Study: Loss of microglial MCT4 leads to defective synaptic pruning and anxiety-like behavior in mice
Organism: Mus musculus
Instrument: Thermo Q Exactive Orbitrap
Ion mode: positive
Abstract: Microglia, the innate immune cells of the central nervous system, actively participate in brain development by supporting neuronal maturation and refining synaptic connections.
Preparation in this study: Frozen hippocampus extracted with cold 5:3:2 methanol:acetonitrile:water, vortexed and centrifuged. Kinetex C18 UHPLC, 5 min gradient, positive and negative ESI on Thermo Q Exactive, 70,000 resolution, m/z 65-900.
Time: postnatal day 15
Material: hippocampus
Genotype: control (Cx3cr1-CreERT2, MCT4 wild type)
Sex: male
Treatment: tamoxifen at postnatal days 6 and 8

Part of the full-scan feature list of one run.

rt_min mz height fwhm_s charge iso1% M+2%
3.10 87.398 3.1e3 3 - - -
3.10 90.177 3.0e3 5 - - -
3.10 125.084 2.6e3 3 - - -
3.11 84.044 5.8e4 5 - - -
3.11 84.057 1.8e4 4 - - -
3.11 73.029 1.7e4 56 - - -
3.11 102.068 6.0e3 28 - - -
3.11 399.327 5.6e3 3 - - -
3.11 418.748 5.0e3 13 - - -
3.11 100.076 4.4e3 12 - - -
3.11 211.131 2.6e3 7 - - -
3.11 172.957 2.3e3 15 - - -
3.11 234.170 2.3e3 18 - - -
3.12 110.020 5.7e4 4 - - -
3.12 74.097 2.0e4 3 - - -
3.12 663.454 7.1e3 9 - - -
3.12 105.954 6.3e3 2 - - -
3.12 87.398 2.7e3 4 - - -
3.12 880.513 2.3e3 8 - - -
3.13 85.040 8.5e3 3 - - -
3.15 365.321 1.6e4 2 - - -
3.15 701.411 2.2e3 4 - - -
3.16 86.096 3.1e4 4 - - -
3.16 110.522 4.8e3 3 - - -
3.16 114.066 9.1e4 2 - - -
3.16 74.071 7.8e4 2 - - -
3.16 102.066 1.0e4 10 - - -
3.16 152.022 5.4e3 8 - - -
3.16 111.039 5.1e3 3 - - -
3.16 138.058 4.3e3 5 - - -
3.16 132.048 3.9e3 4 - - -
3.17 146.981 3.8e5 5 - - -
3.17 104.107 9.3e4 3 1 6 -
3.17 84.044 7.2e4 21 - - -
3.17 110.020 5.6e4 6 - - -
3.17 116.107 5.5e4 35 1 8 -
3.17 79.990 4.5e4 3 - - -
3.17 74.097 2.5e4 3 - - -
3.17 103.955 2.5e4 4 - - -
3.17 118.086 2.1e4 11 1 9 10
3.17 90.977 2.0e4 5 - - -
3.17 76.039 1.9e4 9 - - -
3.17 342.337 1.8e4 2 1 19 -
3.17 111.020 1.2e4 34 - - -
3.17 124.923 7.6e3 4 - - -
3.17 368.353 6.6e3 3 - - -
3.17 206.886 6.3e3 3 - - -
3.17 155.155 5.6e3 3 - - -
3.17 190.912 4.9e3 5 - - -
3.17 407.756 4.7e3 12 - - -
3.17 94.065 4.6e3 7 - - -
3.17 89.617 4.5e3 4 - - -
3.17 101.067 4.4e3 4 - - -
3.17 381.316 4.1e3 3 - - -
3.17 84.911 4.1e3 4 - - -
3.17 643.588 3.6e3 7 1 40 -
3.17 342.861 3.0e3 6 - - -
3.17 112.896 2.3e3 6 - - -
3.18 170.097 4.8e5 12 1 12 1
3.18 124.087 2.3e5 37 - - -
3.18 365.223 7.0e4 2 1 19 -
3.18 774.544 5.8e4 22 1 46 -
3.18 171.149 4.3e4 42 1 9 -
3.18 102.074 3.2e4 26 - - -
3.18 798.541 2.2e4 5 - - -
3.18 522.356 1.9e4 20 - - -
3.18 84.057 1.7e4 5 - - -
3.18 213.147 1.6e4 12 - - -
3.18 136.022 1.4e4 32 1 10 -
3.18 274.873 1.0e4 5 - - -
3.18 137.046 9.8e3 17 - - -
3.18 207.124 9.8e3 20 - - -
3.18 187.127 9.4e3 6 - - -
3.18 753.563 7.7e3 8 - - -
3.18 89.841 7.5e3 12 - - -
3.18 199.181 6.7e3 25 - - -
3.18 685.436 6.2e3 2 - - -
3.18 290.847 5.6e3 5 - - -
3.18 354.319 5.3e3 5 - - -
3.18 101.075 5.0e3 4 - - -
3.18 120.048 4.7e3 11 - - -
3.18 184.112 4.0e3 14 - - -
3.18 89.953 4.0e3 6 - - -
3.18 87.399 3.9e3 4 - - -
3.18 779.578 3.9e3 4 1 59 -
3.18 368.426 3.6e3 9 - - -
3.18 847.545 3.6e3 5 - - -
3.18 90.177 3.4e3 5 - - -
3.18 84.731 3.4e3 3 - - -
3.18 680.481 3.0e3 7 - - -
3.18 130.050 3.0e3 6 - - -
3.18 132.056 3.0e3 8 - - -
3.18 86.059 2.8e3 8 - - -
3.18 230.140 2.7e3 9 - - -
3.18 89.729 2.7e3 5 - - -
3.18 551.632 2.6e3 3 - - -
3.18 510.784 2.5e3 13 - - -
3.18 87.173 2.4e3 6 - - -
3.18 132.035 2.3e3 8 - - -
3.18 326.887 2.1e3 3 - - -
3.19 820.526 1.8e4 5 1 37 -
3.19 848.557 7.0e3 5 1 51 -
3.19 800.546 4.8e3 5 1 35 -
3.19 716.523 3.3e3 14 - - -
3.20 84.508 2.4e4 5 - - -
3.20 330.337 6.4e3 10 - - -
3.20 781.558 5.6e3 5 - - -
3.20 89.617 4.0e3 5 - - -
3.20 224.128 2.5e3 7 - - -
3.21 385.347 8.7e3 2 - - -
3.21 367.336 6.9e3 6 - - -
3.21 138.058 3.3e3 2 - - -
3.21 358.835 2.3e3 13 - - -
3.23 138.058 5.1e3 7 - - -
3.23 480.309 2.9e3 9 - - -
3.23 84.945 2.1e3 10 - - -
3.25 89.506 4.6e3 5 - - -
3.25 156.042 4.2e3 2 - - -
3.26 90.977 4.3e4 2 - - -
3.26 122.925 3.4e4 3 - - -
3.26 79.990 2.9e4 3 - - -
3.26 372.233 3.7e3 7 1 35 -
3.26 81.617 2.1e3 5 - - -
3.27 146.981 4.0e5 4 - - -
3.27 69.045 2.0e5 10 - - -
3.27 153.139 1.6e5 15 - - -
3.27 132.077 3.6e4 14 - - -
3.27 103.955 3.0e4 7 - - -
3.27 110.060 5.5e3 17 - - -
3.27 176.106 2.1e3 8 - - -
3.27 149.082 2.1e3 10 - - -
3.27 124.112 2.1e3 14 - - -
3.28 84.057 1.1e4 12 - - -
3.28 105.039 5.2e3 4 - - -
3.28 93.057 4.9e3 11 - - -
3.28 104.071 4.2e3 17 - - -
3.28 81.045 1.1e5 2 - - -
3.28 113.071 9.3e4 11 - - -
3.28 140.082 5.2e4 2 - - -
3.28 100.063 4.1e4 3 - - -
3.28 99.055 4.0e4 2 - - -
3.28 85.040 3.7e4 3 - - -
3.28 179.093 1.8e4 3 - - -
3.28 95.060 1.8e4 2 - - -
3.28 98.071 1.4e4 3 - - -
3.28 71.061 1.3e4 2 - - -
3.28 72.068 1.3e4 2 - - -
3.28 85.076 1.2e4 2 - - -
3.28 97.076 9.9e3 2 - - -
3.28 120.056 7.2e3 3 - - -
3.28 148.087 5.3e3 3 - - -
3.28 117.066 4.9e3 2 - - -
3.28 94.053 2.9e3 12 - - -
3.28 112.063 2.9e3 5 - - -
3.28 90.055 2.9e3 11 - - -
3.28 126.066 2.8e3 4 - - -
3.30 284.295 4.5e4 2 1 17 -
3.30 110.020 3.8e4 4 - - -
3.30 770.510 1.1e4 8 - - -
3.30 530.324 5.2e3 13 - - -
3.30 89.841 4.2e3 5 - - -
3.30 89.507 3.1e3 6 - - -
3.30 183.010 3.1e3 2 - - -
3.30 89.393 2.9e3 2 - - -
3.30 229.137 2.9e3 16 - - -
3.30 101.075 2.8e3 6 - - -
3.30 419.250 2.2e3 3 - - -
3.30 86.060 2.2e3 15 - - -
3.30 75.100 2.1e3 4 - - -
3.31 310.311 3.8e4 3 1 22 -
3.32 90.977 9.5e4 4 - - -
3.32 118.123 1.9e4 3 - - -
3.32 88.112 7.2e3 4 - - -
3.32 144.988 6.7e3 7 - - -
3.32 109.522 2.7e3 6 - - -
3.32 174.938 2.3e3 5 - - -
3.32 102.055 2.2e3 13 - - -
3.33 786.506 1.1e4 10 1 60 -
3.33 146.974 3.2e3 10 - - -
3.33 566.551 2.7e3 10 - - -
3.34 153.139 2.0e5 3 - - -
3.34 256.152 4.4e3 11 - - -
3.34 457.278 2.3e3 8 - - -
3.34 198.128 2.3e3 5 - - -
3.35 170.097 4.1e5 6 - - -
3.35 69.045 2.1e5 5 1 4 -
3.35 90.977 9.7e4 3 - - -
3.35 104.107 8.5e4 5 - - -
3.35 103.955 5.4e4 4 - - -
3.35 110.020 3.9e4 11 - - -
3.35 798.541 2.9e4 2 1 52 -
3.35 105.954 2.5e4 4 - - -
3.35 820.526 2.2e4 2 1 46 17
3.35 463.332 1.5e4 5 1 31 -
3.35 788.522 1.2e4 5 1 46 -
3.35 342.337 1.1e4 2 - - -
3.35 359.241 9.3e3 12 - - -
3.35 84.619 7.8e3 3 - - -
3.35 383.331 7.1e3 3 - - -
3.35 846.542 7.1e3 3 - - -
